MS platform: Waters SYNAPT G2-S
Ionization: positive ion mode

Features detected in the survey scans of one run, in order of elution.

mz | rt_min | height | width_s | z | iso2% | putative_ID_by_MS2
330.300 | 12.16 | 6.1e3 | 29 | - | - |
337.233 | 12.16 | 2.6e3 | 17 | - | - |
100.957 | 12.16 | 2.5e3 | 93 | - | - |
245.151 | 12.16 | 2.4e3 | 22 | - | - |
821.514 | 12.16 | 2.3e3 | 26 | - | - |
187.148 | 12.16 | 2.2e3 | 24 | - | - |
307.187 | 12.22 | 1.9e4 | 17 | - | - |
105.034 | 12.22 | 4.3e3 | 21 | - | - |
139.988 | 12.22 | 4.0e3 | 97 | - | - |
325.198 | 12.22 | 2.3e3 | 16 | - | - |
381.257 | 12.22 | 2.2e3 | 38 | - | - |
212.970 | 12.30 | 1.2e4 | 36 | - | - |
315.053 | 12.30 | 8.3e3 | 41 | 1 | - |
253.997 | 12.30 | 5.9e3 | 36 | 1 | - |
194.960 | 12.30 | 4.2e3 | 41 | - | - |
196.975 | 12.30 | 3.4e3 | 45 | - | - |
227.201 | 12.30 | 2.2e3 | 21 | - | - |
213.970 | 12.30 | 2.1e3 | 41 | - | - |
140.069 | 12.30 | 1.9e3 | 76 | - | - |
354.285 | 12.36 | 4.1e3 | 12 | - | - |
844.533 | 12.36 | 3.7e3 | 34 | - | - |
359.240 | 12.36 | 3.1e3 | 12 | - | - |
118.087 | 12.36 | 2.6e3 | 114 | - | - |
103.076 | 12.36 | 2.4e3 | 16 | - | - |
175.132 | 12.36 | 2.2e3 | 16 | - | - |
305.209 | 12.42 | 1.8e3 | 24 | - | - |
367.245 | 12.42 | 1.8e3 | 29 | - | - |
332.331 | 12.51 | 1.6e5 | 26 | 1 | - |
286.310 | 12.51 | 2.5e4 | 26 | - | - |
413.135 | 12.51 | 6.9e3 | 46 | 1 | - |
548.294 | 12.51 | 6.8e3 | 88 | - | - |
321.204 | 12.51 | 3.0e3 | 17 | - | - |
657.253 | 12.51 | 2.1e3 | 67 | - | - |
284.331 | 12.57 | 1.9e6 | 12 | 1 | - |
520.338 | 12.57 | 6.9e3 | 17 | - | - |
808.509 | 12.57 | 4.2e3 | 45 | - | - |
249.184 | 12.65 | 4.9e3 | 29 | - | - |
133.064 | 12.65 | 4.1e3 | 24 | - | - |
824.540 | 12.65 | 3.1e3 | 34 | - | - |
159.117 | 12.65 | 2.2e3 | 29 | - | - |
293.209 | 12.65 | 1.9e3 | 17 | - | - |
357.170 | 12.71 | 3.7e4 | 33 | 1 | 11 |
397.162 | 12.71 | 3.5e4 | 46 | 1 | 10 |
360.362 | 12.71 | 3.2e4 | 17 | - | - |
239.092 | 12.71 | 2.3e4 | 33 | 1 | - |
339.159 | 12.71 | 1.5e4 | 37 | 1 | 13 |
526.312 | 12.71 | 1.5e4 | 88 | 1 | - |
237.076 | 12.71 | 1.1e4 | 29 | 1 | - |
195.029 | 12.71 | 9.6e3 | 33 | 1 | - |
179.034 | 12.71 | 9.6e3 | 29 | 1 | 11 |
153.004 | 12.71 | 7.3e3 | 33 | - | - |
134.993 | 12.71 | 5.8e3 | 33 | - | - |
137.009 | 12.71 | 4.7e3 | 29 | - | - |
221.081 | 12.71 | 4.0e3 | 33 | - | - |
371.185 | 12.71 | 3.8e3 | 29 | - | - |
251.092 | 12.71 | 2.8e3 | 29 | - | - |
197.045 | 12.71 | 2.8e3 | 33 | - | - |
167.019 | 12.71 | 2.4e3 | 38 | - | - |
118.998 | 12.71 | 2.1e3 | 29 | - | - |
263.198 | 12.71 | 2.0e3 | 21 | - | - |
549.298 | 12.71 | 2.0e3 | 67 | - | - |
255.066 | 12.71 | 1.8e3 | 26 | - | - |
253.107 | 12.71 | 1.8e3 | 21 | - | - |
365.135 | 12.79 | 4.4e4 | 16 | - | - |
335.218 | 12.79 | 9.5e3 | 16 | - | - |
816.638 | 12.79 | 6.5e3 | 21 | 1 | - |
621.423 | 12.79 | 6.4e3 | 16 | - | - |
105.034 | 12.79 | 5.0e3 | 17 | - | - |
704.514 | 12.79 | 5.0e3 | 24 | - | - |
280.096 | 12.79 | 2.8e3 | 242 | - | - |
255.086 | 12.79 | 2.5e3 | 33 | - | - |
118.065 | 12.79 | 2.3e3 | 21 | - | - |
335.124 | 12.85 | 6.5e4 | 12 | - | - |
496.338 | 12.85 | 4.3e4 | 17 | - | - |
518.320 | 12.85 | 1.0e4 | 16 | - | - |
269.208 | 12.85 | 9.3e3 | 21 | - | - |
508.302 | 12.85 | 6.9e3 | 88 | 1 | - |
478.328 | 12.85 | 4.9e3 | 64 | 1 | - |
227.200 | 12.85 | 3.9e3 | 29 | - | - |
421.270 | 12.85 | 3.3e3 | 75 | 1 | - |
847.517 | 12.85 | 2.5e3 | 54 | - | - |
784.507 | 12.85 | 1.8e3 | 45 | 1 | - |
661.265 | 12.91 | 1.9e4 | 16 | - | - |
772.610 | 12.91 | 6.9e3 | 16 | - | - |
759.440 | 12.91 | 2.4e3 | 46 | - | - |
149.023 | 13.00 | 1.1e4 | 21 | - | - |
570.280 | 13.00 | 2.5e3 | 29 | - | - |
277.214 | 13.00 | 2.2e3 | 25 | - | - |
764.520 | 13.06 | 3.3e5 | 37 | 1 | 12 | PE 38:6, C43H74NO8P [M+H]+
341.305 | 13.06 | 6.7e4 | 76 | 1 | 3 |
786.502 | 13.06 | 5.1e4 | 51 | 1 | 13 |
818.507 | 13.06 | 2.0e4 | 76 | 1 | - |
808.485 | 13.06 | 1.0e4 | 51 | 1 | - |
645.296 | 13.06 | 5.2e3 | 88 | 1 | - |
580.431 | 13.06 | 4.4e3 | 37 | 1 | - |
743.459 | 13.06 | 4.3e3 | 46 | 1 | - |
768.491 | 13.06 | 3.8e3 | 71 | - | - |
625.321 | 13.06 | 2.5e3 | 68 | - | - |
441.295 | 13.06 | 2.2e3 | 76 | - | - |
623.501 | 13.14 | 9.5e4 | 42 | 1 | 12 |
802.534 | 13.14 | 5.0e4 | 68 | 1 | - | C44H78NNaO8P+
583.322 | 13.14 | 2.6e4 | 50 | 1 | 7 | C27H52O11P+
738.452 | 13.14 | 5.3e3 | 64 | 1 | - |
803.476 | 13.14 | 4.3e3 | 34 | - | - |
770.506 | 13.14 | 4.2e3 | 55 | 1 | - |
810.547 | 13.14 | 4.0e3 | 33 | - | - |
735.434 | 13.14 | 3.2e3 | 42 | 1 | - |
836.531 | 13.14 | 2.5e3 | 85 | - | - |
606.447 | 13.14 | 2.3e3 | 33 | - | - |
703.572 | 13.14 | 2.2e3 | 80 | 1 | - |
565.312 | 13.20 | 2.9e4 | 51 | 1 | 8 |
730.536 | 13.20 | 2.5e4 | 54 | 1 | - | C40H77NO8P+
228.232 | 13.20 | 2.4e4 | 17 | - | - |
772.584 | 13.20 | 4.4e3 | 59 | 1 | - |
838.552 | 13.20 | 2.9e3 | 63 | - | - |
550.430 | 13.20 | 2.8e3 | 30 | - | - |
758.630 | 13.20 | 2.7e3 | 47 | 1 | - |
760.212 | 13.20 | 2.4e3 | 72 | - | - |
760.252 | 13.20 | 1.9e3 | 33 | - | - |
759.906 | 13.20 | 1.9e3 | 47 | - | - |
756.551 | 13.28 | 5.7e5 | 43 | 1 | - |
794.507 | 13.28 | 5.9e4 | 51 | 1 | - |
762.579 | 13.28 | 6.0e3 | 64 | 1 | - |
824.519 | 13.28 | 5.8e3 | 51 | 1 | - |
775.564 | 13.28 | 5.6e3 | 38 | - | - |
780.505 | 13.28 | 4.1e3 | 63 | - | - |
809.509 | 13.28 | 3.2e3 | 89 | - | - |
760.016 | 13.28 | 2.5e3 | 59 | - | - |
758.498 | 13.28 | 2.5e3 | 30 | 1 | - |
840.563 | 13.28 | 2.2e3 | 76 | 1 | - |
760.047 | 13.28 | 2.1e3 | 63 | - | - |
759.966 | 13.28 | 2.1e3 | 77 | - | - |
796.523 | 13.35 | 3.0e5 | 59 | 1 | 15 |
790.535 | 13.35 | 1.3e5 | 30 | 1 | 13 |
649.517 | 13.35 | 3.3e4 | 30 | 1 | - |
550.627 | 13.35 | 8.2e3 | 25 | 1 | - |
758.614 | 13.35 | 7.3e3 | 54 | 1 | - |
719.460 | 13.35 | 5.6e3 | 47 | 1 | - |
282.279 | 13.35 | 4.3e3 | 12 | - | - |
761.450 | 13.35 | 4.2e3 | 38 | 1 | - |
760.001 | 13.35 | 2.4e3 | 30 | - | - |
829.489 | 13.35 | 2.2e3 | 68 | - | - |
759.198 | 13.35 | 1.9e3 | 51 | - | - |
758.567 | 13.41 | 2.6e6 | 59 | 1 | 10 | C42H81NO8P+
780.549 | 13.41 | 8.7e5 | 64 | 1 | - |
782.566 | 13.41 | 8.4e5 | 33 | 1 | - |
820.523 | 13.41 | 8.4e4 | 35 | 1 | - |
732.549 | 13.41 | 4.3e4 | 47 | 1 | 11 |
812.518 | 13.41 | 3.2e4 | 35 | 1 | - |
721.475 | 13.41 | 2.5e4 | 63 | 1 | 11 |
823.543 | 13.41 | 1.9e4 | 42 | - | - |
849.539 | 13.41 | 1.6e4 | 89 | - | - |
776.570 | 13.41 | 1.3e4 | 21 | 1 | - |
737.449 | 13.41 | 1.1e4 | 72 | - | - |
745.475 | 13.41 | 8.7e3 | 26 | 1 | - |
802.476 | 13.41 | 8.7e3 | 43 | 1 | - |
736.490 | 13.41 | 7.6e3 | 21 | 1 | - |
824.529 | 13.41 | 7.4e3 | 64 | 1 | - |
828.493 | 13.41 | 6.7e3 | 51 | 1 | 33 |
834.504 | 13.41 | 5.4e3 | 30 | 1 | - |
838.504 | 13.41 | 5.0e3 | 43 | 1 | 96 |
747.489 | 13.41 | 4.6e3 | 43 | 1 | - |
595.470 | 13.41 | 3.9e3 | 21 | 1 | - |
283.263 | 13.41 | 3.1e3 | 51 | - | - |
759.487 | 13.41 | 3.0e3 | 38 | 2 | - |
816.572 | 13.41 | 3.0e3 | 51 | - | - |
739.451 | 13.41 | 2.4e3 | 51 | - | - |
842.583 | 13.41 | 2.3e3 | 63 | - | - |
799.574 | 13.41 | 2.3e3 | 30 | - | - |
768.551 | 13.49 | 3.4e4 | 43 | 1 | 16 |
772.546 | 13.49 | 9.6e3 | 54 | 1 | - |
796.586 | 13.49 | 5.8e3 | 21 | - | - |
843.656 | 13.49 | 4.5e3 | 54 | - | - |
817.553 | 13.49 | 4.3e3 | 26 | 1 | - |
758.475 | 13.49 | 2.9e3 | 43 | 1 | - |
766.573 | 13.49 | 2.9e3 | 33 | 1 | - |
601.518 | 13.49 | 2.7e3 | 38 | - | - |
133.087 | 13.49 | 2.6e3 | 38 | - | - |
759.794 | 13.49 | 2.4e3 | 47 | 2 | - |
758.750 | 13.49 | 2.4e3 | 51 | - | - |
833.521 | 13.49 | 2.1e3 | 21 | - | - |
759.916 | 13.49 | 1.9e3 | 59 | - | - |
524.370 | 13.55 | 3.8e4 | 17 | 1 | - |
794.565 | 13.55 | 2.1e4 | 63 | 1 | - |
824.574 | 13.55 | 9.4e3 | 77 | 1 | - |
546.352 | 13.55 | 8.9e3 | 17 | - | - |
758.520 | 13.55 | 6.2e3 | 68 | 1 | 19 |
742.535 | 13.55 | 3.4e3 | 42 | - | - |
759.760 | 13.55 | 2.2e3 | 59 | 3 | - |
814.559 | 13.55 | 2.1e3 | 47 | - | - |
184.074 | 13.64 | 7.3e4 | 145 | 1 | - | C5H15NO4P+
816.542 | 13.64 | 3.5e3 | 35 | - | - |
759.228 | 13.64 | 2.8e3 | 98 | 1 | - |
808.401 | 13.64 | 2.7e3 | 33 | - | - |
760.172 | 13.64 | 1.8e3 | 59 | - | - |
746.560 | 13.70 | 1.6e4 | 21 | - | - |
125.000 | 13.70 | 5.7e3 | 140 | - | - |
808.078 | 13.70 | 4.2e3 | 35 | - | - |
311.256 | 13.70 | 3.9e3 | 26 | - | - |
792.591 | 13.70 | 3.4e3 | 35 | - | - |
671.500 | 13.70 | 3.2e3 | 51 | 1 | - |
844.655 | 13.70 | 2.7e3 | 55 | 1 | - |
807.004 | 13.70 | 2.4e3 | 54 | - | - |
808.979 | 13.70 | 2.3e3 | 47 | - | - |
806.806 | 13.70 | 2.2e3 | 43 | - | - |
806.862 | 13.70 | 2.2e3 | 35 | - | - |
806.893 | 13.70 | 1.9e3 | 47 | 2 | - |
834.493 | 13.70 | 1.8e3 | 16 | - | - |
809.369 | 13.70 | 1.8e3 | 30 | - | - |
806.567 | 13.78 | 5.4e6 | 42 | 1 | 14 | PC 38:6, C46H80NO8P [M+H]+
828.549 | 13.78 | 1.4e6 | 51 | 1 | - | C46H80NO8P [M+Na]+
614.482 | 13.78 | 8.2e3 | 17 | - | - |
807.959 | 13.78 | 5.7e3 | 30 | 1 | - |
807.766 | 13.78 | 5.1e3 | 30 | 2 | - |
807.999 | 13.78 | 5.0e3 | 38 | - | - |
807.019 | 13.78 | 4.2e3 | 43 | 3 | - |
807.913 | 13.78 | 3.6e3 | 38 | 3 | - |
807.494 | 13.78 | 3.5e3 | 51 | 3 | - |
702.506 | 13.78 | 3.4e3 | 38 | 1 | - |
808.179 | 13.78 | 2.7e3 | 51 | 2 | - |
760.203 | 13.78 | 2.1e3 | 59 | - | - |
808.824 | 13.78 | 2.1e3 | 33 | 2 | - |
809.066 | 13.78 | 1.9e3 | 30 | - | - |
832.582 | 13.84 | 7.1e5 | 51 | 1 | - |
844.523 | 13.84 | 5.3e5 | 54 | 1 | 19 |
769.476 | 13.84 | 5.1e4 | 51 | 1 | 13 |
785.450 | 13.84 | 2.2e4 | 54 | 1 | - |
752.519 | 13.84 | 1.4e4 | 80 | 1 | - |
645.484 | 13.84 | 1.1e4 | 51 | 1 | 23 |
774.500 | 13.84 | 4.9e3 | 26 | - | - |
807.928 | 13.84 | 4.7e3 | 30 | 3 | - |
807.809 | 13.84 | 4.2e3 | 30 | 3 | - |
806.960 | 13.84 | 3.4e3 | 35 | 2 | - |
808.033 | 13.84 | 3.3e3 | 47 | 3 | - |
807.865 | 13.84 | 3.3e3 | 42 | 3 | - |
807.241 | 13.84 | 3.2e3 | 38 | - | - |
808.050 | 13.84 | 3.0e3 | 38 | 1 | - |
838.518 | 13.84 | 2.9e3 | 72 | - | - |
828.669 | 13.84 | 2.6e3 | 43 | 1 | - |
808.463 | 13.84 | 2.3e3 | 63 | 2 | - |
807.035 | 13.84 | 2.3e3 | 72 | - | - |
808.657 | 13.84 | 2.2e3 | 35 | 2 | - |
758.637 | 13.84 | 1.9e3 | 25 | - | - |
790.477 | 13.84 | 1.8e3 | 63 | 1 | - |
823.557 | 13.90 | 1.8e4 | 30 | - | - |
535.250 | 13.90 | 6.0e3 | 42 | - | - |
807.135 | 13.90 | 4.1e3 | 35 | 2 | - |
808.305 | 13.90 | 3.7e3 | 42 | - | - |
808.229 | 13.90 | 3.3e3 | 33 | - | - |
807.876 | 13.90 | 3.3e3 | 21 | - | - |
807.194 | 13.90 | 3.0e3 | 47 | - | - |
808.773 | 13.90 | 2.8e3 | 35 | - | - |
808.017 | 13.90 | 2.5e3 | 47 | 3 | - |
807.298 | 13.90 | 2.5e3 | 52 | - | - |
808.117 | 13.90 | 2.4e3 | 54 | - | - |
806.821 | 13.90 | 2.4e3 | 33 | - | - |
806.923 | 13.90 | 2.2e3 | 42 | - | - |
804.603 | 13.99 | 6.1e3 | 21 | - | - |
718.534 | 13.99 | 3.7e3 | 59 | 1 | - |
811.470 | 13.99 | 3.4e3 | 25 | - | - |
825.575 | 13.99 | 3.3e3 | 38 | - | - |
807.114 | 13.99 | 2.3e3 | 30 | 3 | - |
738.446 | 13.99 | 2.0e3 | 30 | - | - |
621.296 | 13.99 | 1.8e3 | 30 | - | - |
810.597 | 14.05 | 2.1e5 | 54 | 1 | 11 | PC 38:4, C46H84NO8P [M+H]+
762.504 | 14.05 | 6.9e4 | 17 | 1 | - |
792.551 | 14.05 | 6.7e4 | 30 | 1 | - |
784.487 | 14.05 | 2.5e4 | 17 | 1 | - |
814.533 | 14.05 | 2.3e4 | 30 | 1 | - |
621.486 | 14.05 | 2.2e4 | 17 | 1 | - |
610.183 | 14.05 | 1.3e4 | 17 | 1 | 46 |
816.549 | 14.05 | 8.1e3 | 67 | - | - |
738.502 | 14.05 | 7.3e3 | 17 | - | - |
830.501 | 14.05 | 6.5e3 | 30 | 1 | - |
806.478 | 14.05 | 3.9e3 | 56 | - | - |
840.550 | 14.05 | 3.5e3 | 33 | - | - |
760.491 | 14.05 | 3.2e3 | 26 | - | - |
838.533 | 14.05 | 3.2e3 | 51 | - | - |
741.447 | 14.05 | 2.9e3 | 54 | - | - |
808.094 | 14.05 | 2.9e3 | 51 | 3 | - |
664.503 | 14.05 | 2.9e3 | 17 | - | - |
563.296 | 14.05 | 2.4e3 | 133 | - | - |
651.533 | 14.13 | 1.8e4 | 26 | 1 | 13 |
799.566 | 14.13 | 6.0e3 | 38 | - | - |
822.598 | 14.13 | 4.4e3 | 89 | 1 | - |
807.099 | 14.13 | 2.5e3 | 51 | - | - |
783.491 | 14.13 | 2.3e3 | 80 | - | - |
806.062 | 14.13 | 2.3e3 | 77 | - | - |
833.448 | 14.13 | 2.2e3 | 21 | - | - |
844.591 | 14.13 | 2.2e3 | 77 | 1 | - |
806.263 | 14.13 | 2.1e3 | 59 | - | - |
665.511 | 14.13 | 2.1e3 | 30 | - | - |
355.069 | 14.13 | 1.8e3 | 89 | - | - |
848.543 | 14.19 | 4.6e4 | 105 | 1 | - |
836.517 | 14.19 | 5.9e3 | 51 | 1 | - |
819.567 | 14.19 | 4.5e3 | 33 | - | - |
787.454 | 14.19 | 4.0e3 | 59 | - | - |
311.126 | 14.19 | 3.7e3 | 25 | - | - |
773.500 | 14.19 | 2.8e3 | 84 | - | - |
802.588 | 14.19 | 2.6e3 | 80 | - | - |
778.534 | 14.28 | 2.2e5 | 98 | 1 | - |
785.584 | 14.28 | 1.4e5 | 131 | - | - |
800.518 | 14.28 | 5.3e4 | 51 | 1 | - | C44H76NNaO8P+
823.543 | 14.28 | 2.3e4 | 35 | - | - |
810.502 | 14.28 | 2.1e4 | 33 | 1 | - |
647.500 | 14.28 | 1.7e4 | 16 | 1 | - |
748.527 | 14.28 | 1.1e4 | 16 | - | - |
728.520 | 14.28 | 9.3e3 | 51 | 1 | - |
776.574 | 14.28 | 7.7e3 | 42 | 1 | 13 |
750.502 | 14.28 | 5.9e3 | 33 | - | - |
832.484 | 14.28 | 5.1e3 | 25 | - | - |
771.501 | 14.28 | 4.5e3 | 16 | - | - |
834.541 | 14.28 | 4.0e3 | 38 | 1 | - |
726.623 | 14.28 | 3.9e3 | 56 | 1 | - |
643.468 | 14.28 | 3.3e3 | 42 | 1 | - |
828.479 | 14.28 | 2.7e3 | 21 | - | - |
773.511 | 14.28 | 2.3e3 | 47 | - | - |
811.455 | 14.28 | 2.3e3 | 46 | - | - |
763.462 | 14.28 | 2.2e3 | 103 | - | - |
714.505 | 14.28 | 2.1e3 | 33 | - | - |
646.299 | 14.28 | 1.8e3 | 51 | - | - |
826.534 | 14.34 | 3.3e5 | 33 | 1 | - |
776.518 | 14.34 | 3.1e4 | 33 | 1 | - |
816.491 | 14.34 | 2.0e4 | 51 | 1 | - |
796.582 | 14.34 | 1.8e4 | 42 | 1 | - |
767.461 | 14.34 | 1.4e4 | 38 | 1 | - |
795.511 | 14.34 | 1.1e4 | 21 | - | - |
684.201 | 14.34 | 7.5e3 | 21 | 1 | 54 |
717.516 | 14.34 | 3.9e3 | 30 | - | - |
791.528 | 14.34 | 3.3e3 | 30 | - | - |
807.315 | 14.34 | 3.3e3 | 42 | - | - |
425.325 | 14.34 | 2.3e3 | 59 | - | - |
760.227 | 14.34 | 2.1e3 | 54 | - | - |
798.598 | 14.34 | 1.9e3 | 75 | - | - |
842.507 | 14.40 | 1.7e5 | 33 | 1 | - |
774.561 | 14.40 | 1.7e4 | 42 | 1 | - |
792.492 | 14.40 | 1.4e4 | 38 | 1 | - |
783.434 | 14.40 | 8.5e3 | 42 | 1 | - |
701.406 | 14.40 | 3.5e3 | 59 | - | - |
773.561 | 14.40 | 3.4e3 | 30 | - | - |
804.670 | 14.40 | 2.7e3 | 68 | - | - |
642.525 | 14.40 | 2.4e3 | 33 | - | - |
740.637 | 14.40 | 2.1e3 | 67 | - | - |
802.462 | 14.40 | 2.0e3 | 30 | - | - |
817.586 | 14.40 | 1.8e3 | 51 | - | - |
757.415 | 14.40 | 1.8e3 | 30 | - | - |
740.521 | 14.48 | 2.4e5 | 17 | 1 | 10 | C41H75NO8P+
599.502 | 14.48 | 9.2e4 | 17 | 1 | 10 |
762.503 | 14.48 | 9.1e4 | 17 | 1 | - |
754.536 | 14.48 | 8.5e4 | 38 | 1 | - |
778.476 | 14.48 | 2.7e4 | 17 | 1 | - |
800.458 | 14.48 | 7.4e3 | 17 | - | - |
826.475 | 14.48 | 6.9e3 | 30 | 1 | - |
800.576 | 14.48 | 6.3e3 | 47 | 1 | - |
313.273 | 14.48 | 5.6e3 | 25 | - | - |
768.589 | 14.48 | 4.8e3 | 54 | 1 | - |
758.220 | 14.48 | 4.7e3 | 51 | - | - |
825.543 | 14.48 | 3.5e3 | 51 | - | - |
826.601 | 14.48 | 2.4e3 | 56 | - | - |
766.476 | 14.48 | 2.4e3 | 35 | - | - |
840.589 | 14.48 | 2.2e3 | 22 | - | - |
833.510 | 14.48 | 2.0e3 | 35 | - | - |
725.516 | 14.48 | 2.0e3 | 42 | - | - |
703.498 | 14.48 | 1.8e3 | 42 | - | - |
766.536 | 14.54 | 2.5e5 | 17 | 1 | 12 |
788.519 | 14.54 | 8.2e4 | 30 | 1 | - |
744.552 | 14.54 | 8.1e4 | 30 | 1 | 14 | C41H78NO8P [M+H]+
803.536 | 14.54 | 7.9e4 | 26 | - | - |
625.517 | 14.54 | 6.8e4 | 17 | 1 | 16 |
804.493 | 14.54 | 2.8e4 | 21 | 1 | 27 |
353.247 | 14.54 | 1.2e4 | 14 | - | - |
794.604 | 14.54 | 9.4e3 | 42 | 1 | - |
281.051 | 14.54 | 5.9e3 | 17 | - | - |
339.289 | 14.54 | 4.3e3 | 30 | - | - |
826.590 | 14.54 | 4.2e3 | 43 | 1 | - |
760.218 | 14.54 | 3.0e3 | 47 | - | - |
747.543 | 14.54 | 2.2e3 | 17 | - | - |
681.489 | 14.54 | 2.2e3 | 25 | - | - |
551.502 | 14.54 | 2.1e3 | 105 | - | - |
770.567 | 14.63 | 6.3e4 | 26 | 1 | 15 | C43H81NO8P+
793.479 | 14.63 | 1.9e4 | 17 | 1 | - |
782.508 | 14.63 | 1.6e4 | 56 | 1 | - |
808.522 | 14.63 | 1.1e4 | 25 | 1 | - |
790.573 | 14.63 | 8.7e3 | 25 | 1 | - |
809.450 | 14.63 | 8.2e3 | 26 | 1 | - |
830.514 | 14.63 | 7.1e3 | 21 | - | - |
669.484 | 14.63 | 3.7e3 | 26 | 1 | - |
830.621 | 14.63 | 3.5e3 | 26 | 1 | - |
804.594 | 14.63 | 3.0e3 | 47 | 1 | - |
812.555 | 14.63 | 1.9e3 | 72 | - | - |
453.357 | 14.63 | 1.8e3 | 38 | - | - |
830.567 | 14.69 | 1.2e6 | 35 | 1 | - |
738.505 | 14.69 | 3.4e4 | 17 | 1 | - |
597.486 | 14.69 | 1.7e4 | 17 | 1 | - |
760.487 | 14.69 | 1.3e4 | 17 | 1 | - |
794.515 | 14.69 | 4.8e3 | 12 | - | - |
723.492 | 14.69 | 3.9e3 | 51 | - | - |
759.219 | 14.69 | 3.4e3 | 64 | - | - |
816.587 | 14.69 | 3.3e3 | 42 | - | - |
603.533 | 14.69 | 3.3e3 | 47 | - | - |
